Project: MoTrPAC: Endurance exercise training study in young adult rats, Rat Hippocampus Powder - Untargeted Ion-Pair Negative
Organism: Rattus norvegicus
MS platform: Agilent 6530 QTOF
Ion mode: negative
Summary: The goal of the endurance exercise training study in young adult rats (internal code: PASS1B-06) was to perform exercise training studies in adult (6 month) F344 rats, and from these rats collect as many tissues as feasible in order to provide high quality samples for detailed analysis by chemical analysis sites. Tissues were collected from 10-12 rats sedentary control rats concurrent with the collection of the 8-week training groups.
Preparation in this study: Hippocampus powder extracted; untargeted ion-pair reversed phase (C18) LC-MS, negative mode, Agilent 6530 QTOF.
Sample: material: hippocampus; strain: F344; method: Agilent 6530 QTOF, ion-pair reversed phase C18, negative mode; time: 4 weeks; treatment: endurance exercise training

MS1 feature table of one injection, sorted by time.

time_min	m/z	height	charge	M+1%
7.00	919.056	1.4e3	-	-
7.00	1009.067	1.3e3	-	-
7.00	1059.177	1.3e3	-	-
7.00	304.982	1.2e3	-	-
7.00	1127.085	1.1e3	-	-
7.01	558.079	5.6e3	1	29
7.01	426.035	4.7e3	1	20
7.01	110.986	3.1e3	-	-
7.01	589.993	2.7e3	-	-
7.01	819.996	2.6e3	-	-
7.01	490.929	1.8e3	-	-
7.01	1001.071	1.8e3	-	-
7.01	701.986	1.7e3	-	-
7.01	560.008	1.7e3	-	-
7.01	995.050	1.7e3	-	-
7.01	708.002	1.6e3	-	-
7.01	611.145	1.6e3	-	-
7.01	356.953	1.6e3	-	-
7.01	484.915	1.5e3	-	-
7.01	1037.074	1.5e3	-	-
7.01	835.961	1.5e3	-	-
7.01	804.048	1.5e3	1	60
7.01	947.952	1.4e3	-	-
7.01	596.902	1.3e3	-	-
7.01	963.111	1.2e3	-	-
7.01	889.077	1.2e3	-	-
7.01	933.934	1.2e3	-	-
7.01	1113.063	1.1e3	-	-
7.01	1135.052	1.1e3	-	-
7.01	915.048	1.1e3	-	-
7.03	672.004	2.1e3	-	-
7.03	692.053	1.6e3	-	-
7.03	222.978	1.4e3	-	-
7.03	841.985	1.3e3	-	-
7.03	596.013	1.3e3	-	-
7.03	580.061	1.2e3	-	-
7.03	723.965	1.2e3	-	-
7.03	350.108	1.1e3	-	-
7.05	96.970	2.8e3	-	-
7.05	378.936	2.1e3	-	-
7.05	341.005	1.9e3	-	-
7.05	572.093	1.5e3	-	-
7.05	953.977	1.2e3	-	-
7.06	550.112	3.2e3	-	-
7.06	474.981	1.9e3	-	-
7.06	362.986	1.7e3	-	-
7.08	512.910	1.6e3	-	-
7.08	608.956	1.2e3	-	-
7.10	955.972	2.7e3	-	-
7.10	672.260	1.7e3	-	-
7.10	496.961	1.5e3	-	-
7.10	115.921	1.3e3	-	-
7.10	377.003	1.2e3	-	-
7.11	1051.948	1.9e3	-	-
7.13	347.103	4.7e3	-	-
7.13	459.031	1.8e3	-	-
7.13	473.046	1.1e3	-	-
7.15	914.104	4.0e3	1	32
7.15	991.166	2.4e3	1	43
7.15	930.059	2.2e3	-	-
7.15	856.097	1.7e3	-	-
7.15	928.119	1.7e3	-	-
7.15	908.074	1.4e3	-	-
7.15	268.916	1.4e3	-	-
7.15	401.025	1.4e3	-	-
7.15	1032.192	1.4e3	-	-
7.16	906.137	5.6e3	1	31
7.16	1010.212	4.1e3	1	49
7.16	832.099	3.2e3	-	-
7.16	328.938	2.3e3	-	-
7.16	699.082	1.9e3	-	-
7.16	1086.137	1.5e3	-	-
7.16	812.047	1.3e3	-	-
7.16	577.033	1.3e3	-	-
7.16	916.033	1.2e3	-	-
7.16	178.884	1.2e3	-	-
7.16	216.984	1.2e3	-	-
7.18	963.157	5.0e3	1	40
7.18	468.129	3.3e3	1	32
7.18	1012.631	3.0e3	1	53
7.18	612.070	2.8e3	2	45
7.18	818.058	1.7e3	-	-
7.18	655.993	1.5e3	-	-
7.18	982.015	1.3e3	-	-
7.19	700.076	2.7e3	-	-
7.19	578.028	2.1e3	1	40
7.19	408.011	1.5e3	-	-
7.19	196.895	1.3e3	-	-
7.19	951.605	1.2e3	-	-
7.21	576.031	5.4e3	-	-
7.21	932.632	5.2e3	2	88
7.21	864.124	2.0e3	-	-
7.21	652.048	1.8e3	-	-
7.21	800.025	1.3e3	-	-
7.21	842.072	1.1e3	-	-
7.21	319.045	1.1e3	-	-
7.23	644.039	5.9e3	1	34
7.23	782.060	5.8e3	1	31
7.23	638.025	3.5e3	1	32
7.23	601.078	3.3e3	2	64
7.23	982.152	3.2e3	1	37
7.23	1015.637	2.9e3	2	97
7.23	1013.139	2.5e3	-	-
7.23	1064.626	2.2e3	2	66
7.23	954.615	2.1e3	2	84
7.23	820.088	1.9e3	-	-
7.23	809.153	1.9e3	-	-
7.23	319.042	1.2e3	-	-
7.24	720.056	5.6e3	1	23
7.24	981.020	4.1e3	-	-
7.24	802.041	1.4e3	-	-
7.24	826.106	1.3e3	-	-
7.26	726.041	1.9e3	-	-
7.26	508.109	1.4e3	-	-
7.26	902.091	1.1e3	-	-
7.28	747.080	5.0e3	1	24
7.28	1008.660	2.5e3	2	124
7.28	603.050	1.8e3	-	-
7.28	677.107	1.6e3	-	-
7.28	802.023	1.3e3	-	-
7.28	674.336	1.2e3	-	-
7.28	823.627	1.1e3	-	-
7.28	191.020	1.1e3	-	-
7.29	790.086	3.4e3	1	45
7.29	1105.109	1.9e3	1	62
7.29	358.947	1.3e3	-	-
7.29	966.094	1.2e3	1	49
7.31	944.112	5.8e3	1	36
7.31	714.094	5.0e3	1	33
7.31	1023.103	2.4e3	1	56
7.31	1127.092	2.0e3	-	-
7.31	566.107	1.9e3	-	-
7.31	755.108	1.9e3	-	-
7.31	804.103	1.4e3	-	-
7.31	425.204	1.3e3	-	-
7.31	489.037	1.2e3	-	-
7.31	552.063	1.1e3	-	-
7.33	645.096	4.9e3	1	33
7.33	952.142	4.2e3	1	35
7.33	519.053	3.8e3	-	-
7.33	1037.147	3.6e3	1	36
7.33	604.056	2.3e3	-	-
7.33	777.091	1.7e3	-	-
7.33	344.023	1.1e3	-	-
7.33	426.028	1.1e3	-	-
7.34	582.074	5.9e3	1	19
7.34	259.023	3.8e3	-	-
7.34	974.122	2.7e3	1	34
7.34	629.128	2.2e3	1	31
7.34	667.078	2.2e3	-	-
7.34	505.225	1.8e3	-	-
7.34	1029.114	1.8e3	1	53
7.34	119.947	1.1e3	-	-
7.36	61.989	5.7e3	-	-
7.36	426.032	2.3e3	-	-
7.36	422.999	1.7e3	-	-
7.36	404.047	1.6e3	-	-
7.36	508.031	1.6e3	-	-
7.36	145.015	1.3e3	-	-
7.36	498.987	1.1e3	-	-
7.38	173.010	3.2e3	-	-
7.38	480.985	1.7e3	-	-
7.38	217.003	1.4e3	-	-
7.38	812.070	1.3e3	-	-
7.41	381.010	1.9e3	-	-
7.41	505.000	1.6e3	-	-
7.41	1037.934	1.3e3	-	-
7.41	340.995	1.1e3	-	-
7.43	463.013	2.5e3	-	-
7.43	132.924	2.0e3	-	-
7.46	385.209	2.2e3	-	-
7.46	87.009	1.3e3	-	-
7.48	187.982	2.3e3	-	-
7.48	511.016	1.4e3	-	-
7.49	293.176	1.2e3	-	-
7.49	726.965	1.2e3	-	-
7.51	103.004	5.0e3	-	-
7.51	480.999	3.4e3	-	-
7.51	606.994	2.1e3	-	-
7.51	688.093	2.1e3	-	-
7.51	75.009	1.2e3	-	-
7.53	355.000	1.8e3	-	-
7.53	459.027	1.7e3	-	-
7.53	600.972	1.5e3	-	-
7.53	480.055	1.5e3	-	-
7.54	600.966	2.0e3	-	-
7.54	474.975	1.9e3	-	-
7.54	464.993	1.3e3	-	-
7.54	556.970	1.2e3	-	-
7.56	489.042	1.1e3	-	-
7.58	511.023	2.6e3	-	-
7.59	350.109	2.3e3	-	-
7.59	592.995	1.4e3	-	-
7.59	575.049	1.2e3	-	-
7.61	473.029	5.6e3	-	-
7.61	243.012	4.3e3	-	-
7.61	89.025	3.8e3	-	-
7.61	717.046	2.8e3	-	-
7.61	292.990	2.8e3	-	-
7.61	451.049	2.6e3	-	-
